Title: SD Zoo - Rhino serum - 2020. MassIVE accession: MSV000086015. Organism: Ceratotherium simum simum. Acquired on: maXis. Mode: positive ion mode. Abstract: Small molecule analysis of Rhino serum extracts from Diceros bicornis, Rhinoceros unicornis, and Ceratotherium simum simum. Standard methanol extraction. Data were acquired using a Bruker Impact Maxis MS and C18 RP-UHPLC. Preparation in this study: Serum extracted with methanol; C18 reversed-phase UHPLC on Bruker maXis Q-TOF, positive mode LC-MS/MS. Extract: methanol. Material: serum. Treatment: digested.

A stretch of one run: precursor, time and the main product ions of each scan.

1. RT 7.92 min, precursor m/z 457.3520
  123.0418	10
  159.1156	4
  164.0783	5
  165.0515	4
  183.0676	3
  237.1077	5
  269.1371	4
  311.1473	5
  313.2154	3
  371.2224	3
  457.3520	100

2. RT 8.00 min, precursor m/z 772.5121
  123.0421	6
  131.1088	6
  133.0869	11
  137.0589	8
  147.1032	7
  165.0508	6
  195.1024	11
  237.1124	6
  238.1213	6
  253.1012	8
  277.1012	6
  385.1843	6
  770.4637	6
  772.5107	100

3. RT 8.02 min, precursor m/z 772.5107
  133.0885	6
  137.0596	8
  295.1590	5
  325.1645	5
  327.1464	6
  772.5076	100

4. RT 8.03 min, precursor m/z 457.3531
  123.0425	12
  123.1138	7
  137.0575	7
  163.0793	6
  165.0520	7
  193.0854	5
  223.0965	6
  237.1052	9
  255.1245	6
  455.2235	5
  457.3524	100

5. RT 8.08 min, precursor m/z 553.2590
  147.1043	5
  181.0842	7
  209.0786	6
  237.1139	12
  249.1156	6
  267.1206	5
  295.1550	14
  323.1463	5
  363.1709	5
  420.1973	5
  550.6365	10
  551.2876	5
  551.6288	7
  553.2596	100

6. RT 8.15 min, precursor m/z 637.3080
  133.0864	5
  147.1148	7
  239.0491	10
  337.0261	25
  393.0902	36
  469.1226	7
  525.1838	48
  526.1886	10
  581.2467	100
  582.2499	36
  583.2532	6
  635.0786	8
  635.4065	6
  637.3090	30

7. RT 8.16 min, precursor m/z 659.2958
  137.0573	5
  181.0831	3
  197.0802	5
  199.0863	4
  209.0757	4
  223.0927	4
  237.1104	6
  256.1303	4
  381.1938	4
  655.9498	3
  659.2937	100

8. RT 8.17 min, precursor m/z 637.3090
  147.1186	10
  239.0484	6
  337.0263	31
  393.0898	44
  394.0946	7
  469.1208	10
  470.1290	5
  525.1823	36
  526.1850	10
  581.2462	100
  582.2482	32
  583.2588	10
  635.4076	5
  637.3150	25

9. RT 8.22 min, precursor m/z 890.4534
  89.0596	5
  177.1134	6
  192.1267	6
  205.0466	5
  237.1089	7
  890.4525	100

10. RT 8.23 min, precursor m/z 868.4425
  89.0583	6
  133.0866	6
  137.0578	3
  868.4445	100

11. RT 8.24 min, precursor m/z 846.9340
  89.0611	2
  121.0620	2
  137.0544	2
  147.0427	3
  177.1107	4
  207.1050	2
  295.1567	2
  311.1482	2
  331.1785	2
  846.9306	100

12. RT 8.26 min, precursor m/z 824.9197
  89.0599	3
  123.0406	3
  133.0882	2
  137.0573	2
  147.0472	3
  159.1038	2
  177.1114	2
  824.9208	100

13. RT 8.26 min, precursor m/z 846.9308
  133.0844	4
  137.0543	3
  144.0788	4
  163.0771	4
  196.8617	4
  208.1057	6
  209.0789	5
  211.0961	4
  251.1274	4
  431.1954	4
  844.8823	5
  846.9324	100

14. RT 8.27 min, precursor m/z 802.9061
  89.0588	4
  133.0856	2
  147.0478	3
  223.1009	2
  235.1298	2
  295.1540	2
  325.1609	2
  329.1634	2
  339.1431	2
  397.1917	2
  427.2052	3
  455.2273	3
  802.9065	100

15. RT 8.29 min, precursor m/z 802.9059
  89.0592	3
  133.0858	3
  137.0563	2
  163.0768	4
  195.1023	2
  199.0914	2
  209.0778	3
  223.0921	3
  237.1103	4
  323.1441	2
  383.2072	3
  415.1904	3
  443.2238	3
  802.9044	100

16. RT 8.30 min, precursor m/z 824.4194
  147.0466	5
  163.0746	8
  193.0859	8
  235.1337	7
  255.1228	8
  263.0897	6
  285.1307	7
  385.1819	6
  413.1792	8
  437.2130	5
  441.2179	7
  467.2634	7
  758.8818	6
  824.4171	100

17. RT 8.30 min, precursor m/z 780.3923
  89.0606	4
  121.0604	4
  133.0857	3
  144.0780	2
  177.1136	4
  197.0782	4
  207.1001	2
  209.0749	2
  225.1133	2
  237.1057	2
  311.1490	3
  325.1584	2
  459.2244	2
  780.3903	100

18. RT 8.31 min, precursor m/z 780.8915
  123.0402	3
  133.0845	3
  137.0983	4
  153.0548	2
  197.0821	2
  237.1122	2
  239.0909	2
  295.1516	3
  311.1560	2
  383.2077	2
  780.8903	100

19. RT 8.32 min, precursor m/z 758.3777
  89.0599	3
  123.0412	3
  133.0838	2
  207.1001	2
  209.0797	4
  237.1156	2
  271.1173	2
  279.1211	2
  329.1676	2
  355.1733	3
  385.1846	2
  399.1980	2
  443.2201	2
  758.3771	100

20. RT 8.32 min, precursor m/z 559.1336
  121.0611	4
  123.0416	8
  181.0829	6
  195.0999	4
  209.0765	4
  221.1150	5
  237.1115	7
  335.2198	4
  351.1772	4
  501.3990	4
  503.3631	5
  556.3604	6
  557.3551	5
  559.1319	100

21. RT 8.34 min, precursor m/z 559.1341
  97.0625	5
  123.0417	9
  179.1050	4
  181.0826	5
  193.0852	4
  197.0751	5
  209.0774	6
  237.1077	7
  313.1670	4
  369.1819	4
  431.3447	4
  556.3704	5
  557.2948	4
  559.1350	100

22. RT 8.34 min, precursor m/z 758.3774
  123.0800	3
  133.0882	6
  137.0590	3
  223.1001	5
  310.1269	3
  397.2298	3
  413.0979	3
  453.2031	3
  758.3793	100

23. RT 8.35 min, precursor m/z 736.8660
  115.0769	2
  123.0402	2
  133.0844	6
  145.0653	2
  147.0476	2
  198.8623	2
  255.1236	2
  311.1482	2
  323.1412	2
  329.1595	2
  355.1714	2
  385.1801	2
  480.2991	2
  736.8644	100

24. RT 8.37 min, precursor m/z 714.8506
  123.0398	4
  123.0794	2
  133.0869	4
  136.0496	2
  147.0492	2
  197.0796	3
  207.0993	3
  209.0781	4
  221.1150	2
  237.1099	5
  265.1100	2
  309.1628	3
  711.4095	2
  714.8532	100

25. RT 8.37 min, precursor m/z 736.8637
  181.0807	6
  184.8905	6
  197.0800	6
  209.0751	6
  211.0911	5
  235.1313	5
  237.1080	7
  255.1203	6
  285.1316	7
  291.1221	5
  293.1378	7
  408.2259	7
  437.2133	7
  736.8662	100

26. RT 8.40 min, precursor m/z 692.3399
  123.0399	4
  133.0879	2
  158.9617	3
  255.1262	3
  294.1843	2
  311.1442	3
  351.1751	4
  689.4496	2
  692.3416	100

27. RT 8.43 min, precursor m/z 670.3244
  123.0423	9
  177.0892	7
  181.0831	6
  223.0963	7
  237.1119	7
  251.1254	7
  311.1482	9
  323.1524	6
  329.1528	8
  351.1397	7
  351.1783	7
  369.1924	6
  541.2952	7
  670.3232	100

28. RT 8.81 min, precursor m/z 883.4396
  209.0828	9
  295.1543	9
  515.2460	9
  525.3244	7
  883.4379	100

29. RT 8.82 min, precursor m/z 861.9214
  133.0847	5
  177.0936	5
  237.1121	10
  359.0326	6
  861.9263	100

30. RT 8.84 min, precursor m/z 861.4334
  89.0607	5
  137.0575	7
  197.0772	11
  223.0578	5
  237.1100	7
  267.1224	5
  285.1361	6
  297.1295	5
  329.1653	7
  369.1943	8
  441.2092	7
  457.1931	6
  459.2186	5
  861.4270	100

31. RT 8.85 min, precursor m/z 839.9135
  137.0586	6
  191.0705	4
  283.1262	4
  311.1472	5
  323.1442	9
  401.1803	5
  837.4113	5
  839.9169	100

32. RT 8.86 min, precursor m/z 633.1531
  123.0415	5
  137.0584	7
  179.0682	5
  183.0617	4
  193.0839	4
  197.0796	6
  237.1079	5
  239.1155	4
  251.1266	6
  271.1177	5
  295.1536	5
  307.1522	6
  631.4095	6
  633.1532	100

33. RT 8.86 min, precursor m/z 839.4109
  123.0435	9
  133.0858	9
  147.0483	4
  177.1101	8
  197.0834	5
  209.0790	5
  223.0954	6
  237.1123	9
  269.1351	5
  341.1736	5
  345.1415	5
  413.2161	5
  839.4144	100

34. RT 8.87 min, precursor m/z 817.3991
  123.0430	12
  137.0585	6
  184.0699	6
  193.0831	6
  197.0796	6
  211.0962	5
  223.0951	5
  237.1127	7
  253.1073	7
  311.1482	7
  427.1908	5
  457.1999	4
  815.4384	4
  817.4026	100

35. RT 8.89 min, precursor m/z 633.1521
  197.0787	4
  223.0663	4
  235.1290	2
  237.1106	5
  255.1207	2
  295.1504	2
  329.1586	3
  353.1929	2
  356.0681	2
  357.0683	5
  358.0734	2
  631.3204	2
  631.4594	2
  633.1526	100

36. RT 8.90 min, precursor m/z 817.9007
  123.0432	15
  137.0573	6
  179.0685	7
  184.0322	5
  195.1003	7
  197.0789	7
  209.0758	6
  212.0983	6
  237.1069	10
  255.1163	5
  339.1808	5
  385.1859	7
  816.3760	6
  817.9016	100

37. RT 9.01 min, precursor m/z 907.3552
  123.0434	2
  153.0495	1
  195.0987	1
  209.0790	3
  251.1273	2
  297.1347	2
  367.1473	1
  515.1995	2
  515.2552	1
  907.3528	100

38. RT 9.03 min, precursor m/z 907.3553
  137.0569	1
  181.0844	1
  197.0769	1
  267.1251	1
  271.1166	1
  337.1623	1
  469.2432	1
  907.3560	100

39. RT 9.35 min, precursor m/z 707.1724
  123.0418	11
  137.0575	10
  165.0550	4
  179.1036	4
  181.0831	5
  197.0801	4
  237.1105	8
  267.1194	4
  295.1515	4
  309.1699	4
  345.1607	4
  357.0725	4
  439.2283	4
  707.1716	100

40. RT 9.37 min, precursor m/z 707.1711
  123.0386	2
  193.0825	2
  209.0797	2
  225.0584	3
  295.1522	2
  299.0633	3
  323.1422	2
  355.0646	5
  356.0748	3
  357.0659	4
  358.0645	3
  705.3798	3
  705.5474	2
  707.1704	100

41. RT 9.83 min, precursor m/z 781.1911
  123.0424	4
  137.0560	4
  224.0619	4
  285.0131	3
  299.0638	6
  300.0620	3
  301.0622	4
  311.1476	3
  351.1772	3
  355.0745	4
  357.0660	4
  361.0343	3
  373.0988	3
  781.1888	100

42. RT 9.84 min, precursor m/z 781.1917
  123.0425	7
  137.0580	4
  179.1056	4
  221.1143	3
  223.0958	4
  300.0689	3
  311.1495	5
  355.0711	4
  356.0699	3
  357.0668	5
  361.0285	4
  381.1897	3
  441.2226	3
  781.1894	100

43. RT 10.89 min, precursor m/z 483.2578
  123.0407	68
  137.0572	26
  179.0683	26
  181.0835	52
  193.0841	25
  195.0995	48
  197.0777	25
  209.0787	33
  223.0956	29
  235.1324	37
  237.1098	100
  251.1252	25
  295.1523	50
  481.2466	27

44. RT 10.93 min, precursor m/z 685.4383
  123.0403	4
  137.0561	2
  181.0819	2
  197.0808	2
  209.0772	3
  216.9216	2
  237.1102	3
  255.1201	2
  267.1195	2
  295.1556	3
  329.1582	3
  341.1553	2
  369.1902	2
  685.4385	100

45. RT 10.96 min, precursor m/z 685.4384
  123.0418	2
  137.0574	2
  181.0845	2
  195.1010	1
  209.0776	2
  226.9527	1
  237.1098	2
  251.1228	1
  255.1193	1
  267.1234	1
  295.1502	2
  323.1531	1
  329.1623	1
  685.4371	100

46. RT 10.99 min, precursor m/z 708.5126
  123.0408	30
  137.0562	19
  197.0815	17
  237.1084	16
  351.1796	12
  439.2023	24
  495.2684	99
  496.2715	44
  551.3279	99
  552.3370	44
  607.3915	91
  608.3975	43
  663.4518	100
  664.4615	36

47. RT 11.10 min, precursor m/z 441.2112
  121.0612	26
  123.0412	100
  137.0562	31
  177.0889	30
  179.0678	27
  181.0846	35
  193.0826	42
  195.1021	29
  197.0780	24
  237.1106	79
  251.1255	39
  255.1205	28
  295.1538	32
  439.2326	32

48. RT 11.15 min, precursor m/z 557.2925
  123.0415	100
  137.0583	30
  181.0835	68
  193.0850	38
  195.0989	69
  197.0787	67
  209.0800	33
  223.0959	48
  226.9535	36
  237.1103	94
  279.1234	28
  295.1544	66
  311.1456	42
  555.2797	36

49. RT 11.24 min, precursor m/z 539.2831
  123.0410	8
  179.0687	5
  181.0848	6
  195.0981	7
  237.1094	10
  281.2964	15
  282.2800	100
  283.2836	24
  293.1366	4
  295.1523	5
  299.3050	17
  300.3092	5
  537.2554	5
  539.2888	4

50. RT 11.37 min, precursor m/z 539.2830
  123.0425	10
  177.0899	7
  179.0682	8
  195.0996	11
  209.0800	6
  221.1170	6
  237.1107	15
  281.2953	15
  282.2801	100
  283.2828	21
  295.1512	11
  299.3058	29
  309.1693	8
  537.2641	10

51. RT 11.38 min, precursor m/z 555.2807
  123.0422	90
  137.0565	38
  179.0683	46
  181.0844	100
  193.0833	45
  195.0999	42
  209.0793	45
  223.0933	44
  226.9509	46
  237.1119	88
  251.1263	36
  295.1527	77
  307.1500	37
  553.2985	48

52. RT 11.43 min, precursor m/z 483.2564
  123.0412	81
  137.0581	24
  177.0881	20
  179.0688	23
  181.0835	35
  193.0840	20
  195.0992	41
  209.0769	25
  223.0937	33
  237.1100	100
  251.1253	29
  295.1509	39
  481.2774	27
  483.2581	24

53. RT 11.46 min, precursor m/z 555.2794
  90.9756	29
  123.0421	100
  137.0567	34
  179.0695	51
  181.0823	89
  193.0840	53
  195.0991	51
  235.1316	37
  237.1098	71
  251.1266	28
  267.1215	31
  295.1507	68
  309.1667	30
  552.6406	30

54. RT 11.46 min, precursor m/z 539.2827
  123.0410	46
  137.0575	30
  181.0839	44
  193.0845	23
  195.0996	34
  209.0787	29
  237.1100	46
  251.1259	24
  282.2786	100
  295.1517	37
  299.3058	41
  351.1783	31
  537.2575	25
  539.2819	37

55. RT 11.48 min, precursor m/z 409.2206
  123.0401	24
  179.0685	53
  181.0835	22
  193.0860	20
  195.0996	33
  209.0770	28
  221.1168	20
  223.0934	38
  237.1108	100
  291.1600	23
  351.1790	27
  407.2032	26
  407.2404	20
  409.2197	43

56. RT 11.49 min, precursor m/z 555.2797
  123.0410	100
  158.9641	43
  179.0680	36
  181.0836	65
  193.0830	46
  195.1008	74
  197.0789	65
  209.0807	51
  237.1088	84
  251.1261	67
  295.1503	55
  323.1495	34
  552.6378	44
  553.2903	45

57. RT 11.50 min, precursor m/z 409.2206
  123.0414	31
  177.0891	21
  179.0686	64
  179.1047	28
  181.0848	30
  195.0983	21
  209.0805	21
  223.0935	28
  237.1104	100
  349.1612	27
  349.1989	22
  351.1809	35
  407.2047	22
  409.2204	46

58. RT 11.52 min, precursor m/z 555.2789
  123.0413	75
  137.0579	42
  158.9632	39
  179.0693	42
  181.0828	85
  193.0848	43
  195.1000	74
  197.0783	38
  237.1099	100
  251.1254	40
  311.1500	50
  351.1722	35
  552.6384	50
  553.2612	49

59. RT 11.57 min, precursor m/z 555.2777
  123.0412	100
  137.0560	43
  179.0681	34
  181.0843	49
  195.1000	47
  197.0791	33
  209.0762	38
  235.1310	56
  237.1084	85
  251.1231	41
  295.1504	62
  311.1467	41
  552.6380	47
  553.2964	50

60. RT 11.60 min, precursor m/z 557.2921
  90.9765	36
  123.0411	97
  158.9634	74
  179.0690	44
  181.0830	46
  195.0997	70
  197.0771	56
  216.9231	36
  223.0962	38
  237.1095	100
  251.1244	33
  293.1365	35
  309.1660	42
  557.2984	55

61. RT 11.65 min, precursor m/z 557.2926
  123.0410	100
  137.0574	41
  181.0828	65
  195.0988	50
  197.0767	30
  226.9513	30
  235.1315	35
  237.1099	78
  251.1273	56
  283.1146	30
  295.1496	47
  311.1471	36
  555.3091	32
  557.2975	43

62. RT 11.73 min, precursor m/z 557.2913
  123.0413	93
  137.0557	71
  158.9651	42
  181.0834	85
  195.1023	47
  209.0778	37
  211.0934	35
  223.0940	40
  237.1074	100
  251.1243	47
  253.1386	42
  267.1218	36
  295.1525	49
  555.3124	42

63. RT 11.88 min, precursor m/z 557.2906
  90.9761	31
  123.0413	75
  137.0577	43
  181.0831	54
  195.0992	47
  197.0784	47
  209.0801	36
  235.1296	30
  237.1096	100
  239.1268	31
  251.1238	36
  295.1498	57
  555.2894	40
  557.2939	42

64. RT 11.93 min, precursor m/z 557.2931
  123.0407	71
  137.0575	52
  158.9647	50
  181.0843	60
  195.0999	70
  197.0798	61
  209.0783	69
  237.1080	100
  239.1241	51
  253.1417	52
  267.1220	34
  295.1541	53
  311.1463	38
  555.3095	36

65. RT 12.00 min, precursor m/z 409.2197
  123.0411	44
  179.0672	64
  181.0836	23
  195.1004	29
  219.1005	21
  221.1148	27
  223.0938	31
  237.1106	100
  295.1505	22
  349.1612	23
  349.1985	21
  351.1745	36
  407.2405	22
  409.2227	54

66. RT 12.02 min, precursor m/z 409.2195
  123.0403	29
  179.0667	67
  179.1037	24
  195.0987	29
  223.0936	40
  237.1102	100
  251.1257	21
  277.1419	23
  293.1362	18
  295.1547	19
  349.1632	18
  351.1771	33
  407.2044	20
  409.2189	47
